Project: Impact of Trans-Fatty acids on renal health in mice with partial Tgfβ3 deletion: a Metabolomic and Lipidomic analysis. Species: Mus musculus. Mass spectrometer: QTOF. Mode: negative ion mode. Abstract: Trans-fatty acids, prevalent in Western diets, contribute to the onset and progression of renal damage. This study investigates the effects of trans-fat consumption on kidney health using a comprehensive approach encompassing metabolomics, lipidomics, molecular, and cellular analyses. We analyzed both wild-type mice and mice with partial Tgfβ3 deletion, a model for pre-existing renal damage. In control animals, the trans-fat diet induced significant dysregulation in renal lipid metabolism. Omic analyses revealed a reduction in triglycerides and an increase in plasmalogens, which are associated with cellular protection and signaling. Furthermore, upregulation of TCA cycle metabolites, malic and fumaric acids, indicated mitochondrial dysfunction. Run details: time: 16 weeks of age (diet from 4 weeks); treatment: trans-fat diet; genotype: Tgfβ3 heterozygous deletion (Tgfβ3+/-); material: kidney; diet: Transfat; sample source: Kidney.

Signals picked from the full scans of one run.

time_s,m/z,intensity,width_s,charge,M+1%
2016,234.868,1.4e3,4,-,-
2016,171.820,1.4e3,6,-,-
2016,198.892,1.3e3,11,-,-
2016,109.904,1.3e3,13,-,-
2016,209.833,1.2e3,4,-,-
2016,167.874,1.1e3,5,-,-
2017,199.900,2.7e3,13,-,-
2017,182.917,2.7e3,11,-,-
2017,166.866,2.5e3,10,-,-
2017,700.962,2.4e3,62,-,-
2017,337.206,2.0e3,12,-,-
2017,226.922,1.9e3,19,-,-
2017,265.000,1.6e3,10,-,-
2017,271.937,1.4e3,5,-,-
2017,437.946,1.3e3,4,-,-
2017,184.922,1.2e3,11,-,-
2017,184.886,1.1e3,7,-,-
2017,473.283,1.0e3,7,-,-
2017,236.864,9.6e2,7,-,-
2017,211.935,9.5e2,8,-,-
2017,321.212,8.9e2,8,-,-
2017,441.253,8.8e2,11,-,-
2018,447.974,2.3e3,13,-,-
2018,227.914,2.0e3,37,-,-
2018,268.983,1.9e3,27,-,-
2018,750.959,1.8e3,66,-,-
2018,377.949,1.3e3,18,-,-
2018,204.893,1.3e3,15,-,-
2018,89.918,1.2e3,10,-,-
2018,271.918,9.2e2,13,-,-
2019,451.970,1.3e3,18,-,-
2019,207.973,1.2e3,9,-,-
2019,318.980,1.2e3,18,-,-
2019,381.232,1.1e3,9,-,-
2019,449.972,1.1e3,13,-,-
2019,406.862,1.0e3,91,-,-
2019,371.956,9.2e2,9,-,-
2019,324.892,8.8e2,5,-,-
2019,186.879,8.8e2,36,-,-
2020,480.815,9.3e2,9,-,-
2021,269.130,2.2e3,19,-,-
2021,366.907,1.6e3,68,-,-
2021,97.005,1.1e3,40,-,-
2021,670.958,1.0e3,14,-,-
2021,511.829,9.1e2,15,-,-
2021,620.963,9.1e2,7,-,-
2021,142.896,8.8e2,71,-,-
2022,188.933,1.3e3,13,-,-
2022,340.985,1.1e3,16,-,-
2022,453.792,1.0e3,18,-,-
2022,460.006,9.7e2,8,-,-
2022,274.861,9.3e2,22,-,-
2022,147.011,9.2e2,30,-,-
2022,212.982,9.0e2,29,-,-
2022,115.991,8.9e2,12,-,-
2023,308.860,9.6e2,8,-,-
2024,336.868,1.9e3,11,-,-
2024,158.940,1.8e3,42,-,-
2024,311.964,1.4e3,16,-,-
2024,420.845,1.2e3,59,-,-
2024,140.995,1.2e3,13,-,-
2024,253.999,1.1e3,43,-,-
2024,332.175,1.1e3,24,-,-
2024,57.962,8.9e2,14,-,-
2025,130.889,2.8e3,58,-,-
2025,323.128,1.1e3,15,-,-
2025,268.897,1.1e3,16,-,-
2026,151.889,1.6e3,29,-,-
2027,66.995,1.4e3,44,-,-
2027,195.026,1.3e3,40,-,-
2027,208.915,1.3e3,61,-,-
2027,147.941,1.1e3,34,-,-
2027,222.967,1.0e3,15,-,-
2027,451.807,9.6e2,28,-,-
2027,209.006,9.6e2,28,-,-
2027,182.981,9.3e2,8,-,-
2028,221.025,1.2e3,56,-,-
2028,469.781,1.2e3,11,-,-
2028,224.908,1.1e3,49,-,-
2028,128.931,9.5e2,14,-,-
2029,90.998,2.5e3,79,-,-
2029,262.912,1.5e3,113,-,-
2029,179.911,1.3e3,66,-,-
2029,469.783,1.1e3,68,-,-
2029,74.954,9.2e2,30,-,-
2030,105.014,2.4e3,43,-,-
2030,253.921,2.3e3,89,-,-
2030,172.865,2.3e3,32,-,-
2030,350.859,1.5e3,70,-,-
2031,297.903,1.8e3,52,-,-
2031,336.874,1.7e3,21,-,-
2031,132.941,1.3e3,40,-,-
2031,162.951,1.2e3,64,-,-
2031,203.955,9.5e2,19,-,-
2031,191.930,9.5e2,63,-,-
2032,258.935,2.3e3,31,-,-
2032,238.953,1.4e3,12,-,-
2032,455.801,1.2e3,48,-,-
2033,238.951,1.6e3,25,-,-
2033,282.971,9.9e2,94,-,-
2033,498.790,8.9e2,60,-,-
2034,323.904,9.9e2,15,-,-
2035,353.859,1.1e3,61,-,-
2035,216.872,1.0e3,45,-,-
2036,183.008,2.8e3,149,-,-
2036,237.977,1.6e3,87,-,-
2036,292.890,1.6e3,20,-,-
2036,291.883,1.4e3,36,-,-
2036,178.957,1.2e3,43,-,-
2036,163.986,1.1e3,31,-,-
2036,239.018,1.1e3,42,-,-
2036,160.896,1.0e3,76,-,-
2036,172.966,8.8e2,97,-,-
2037,239.905,1.6e3,25,-,-
2038,237.953,1.3e3,19,-,-
2038,112.932,9.1e2,22,-,-
2039,311.963,1.5e3,126,-,-
2039,117.934,1.3e3,74,-,-
2039,148.964,1.2e3,67,-,-
2039,264.905,1.1e3,43,-,-
2040,327.971,1.5e3,117,-,-
2041,426.892,1.4e3,133,-,-
2042,326.921,9.6e2,32,-,-
2042,308.881,8.9e2,30,-,-
2043,146.883,1.0e3,80,-,-
2044,256.952,1.1e3,29,-,-
2044,106.992,8.9e2,37,-,-
2047,152.994,1.9e3,34,-,-
2047,177.975,1.0e3,85,-,-
2048,102.933,1.2e3,20,-,-
2049,188.951,1.0e3,9,-,-
2049,230.012,9.4e2,150,-,-
2050,151.891,1.4e3,7,-,-
2050,395.781,8.8e2,88,-,-
2051,330.954,1.5e3,14,-,-
2051,126.980,1.3e3,68,-,-
2051,164.931,1.2e3,13,-,-
2052,358.957,9.1e2,24,-,-
2053,336.859,1.3e3,18,-,-
2053,233.949,1.1e3,108,-,-
2053,176.979,9.6e2,46,-,-
2053,336.876,9.1e2,5,-,-
2055,213.018,1.0e3,124,-,-
2056,307.969,1.2e3,111,-,-
2056,384.953,1.1e3,8,-,-
2057,158.940,9.8e2,7,-,-
2059,432.001,1.2e3,28,-,-
2059,241.071,9.8e2,78,-,-
2060,146.955,3.2e3,9,-,-
2061,233.947,9.2e2,9,-,-
2062,145.946,2.4e3,22,-,-
2064,184.003,2.0e3,10,-,-
2064,135.919,1.1e3,28,-,-
2064,188.949,9.1e2,14,-,-
2065,192.956,1.1e3,68,-,-
2065,236.913,9.3e2,15,-,-
2067,266.970,1.0e3,80,-,-
2067,238.970,8.9e2,21,-,-
2069,377.949,1.1e3,111,-,-
2070,152.995,1.5e3,32,-,-
2071,227.912,1.0e3,42,-,-
2071,256.952,9.5e2,20,-,-
2072,248.582,1.3e3,45,-,-
2072,248.964,1.2e3,86,-,-
2072,342.983,1.0e3,7,-,-
2073,386.984,1.4e3,222,-,-
2073,337.206,9.1e2,50,-,-
2075,544.966,1.7e3,199,-,-
2076,242.983,9.1e2,63,-,-
2077,297.901,1.4e3,8,-,-
2079,888.936,2.3e3,57,-,-
2079,218.981,1.1e3,193,-,-
2080,369.012,1.0e3,185,-,-
2082,209.006,1.2e3,50,-,-
2083,456.009,8.9e2,95,-,-
2084,151.892,1.2e3,9,-,-
2084,305.028,8.9e2,74,-,-
2085,439.914,8.9e2,97,-,-
2086,420.846,1.3e3,138,-,-
2086,336.863,1.2e3,11,-,-
2087,136.965,9.0e2,21,-,-
2088,215.866,9.5e2,95,-,-
2088,222.973,9.1e2,19,-,-
2090,297.901,1.2e3,14,-,-
2090,431.977,9.5e2,10,-,-
2091,461.004,9.4e2,62,-,-
2093,297.904,1.3e3,10,-,-
2094,134.914,9.1e2,57,-,-
2095,292.982,1.3e3,14,-,-
2095,304.031,1.2e3,168,-,-
2096,218.885,1.6e3,48,-,-
2096,345.957,9.9e2,60,-,-
2097,353.861,9.0e2,82,-,-
2099,382.989,1.0e3,186,-,-
2100,257.009,1.7e3,239,-,-
2102,151.890,1.6e3,111,-,-
2102,504.026,1.1e3,127,-,-
2102,414.005,8.9e2,56,-,-
2104,297.902,1.3e3,10,-,-
2104,256.953,9.6e2,10,-,-
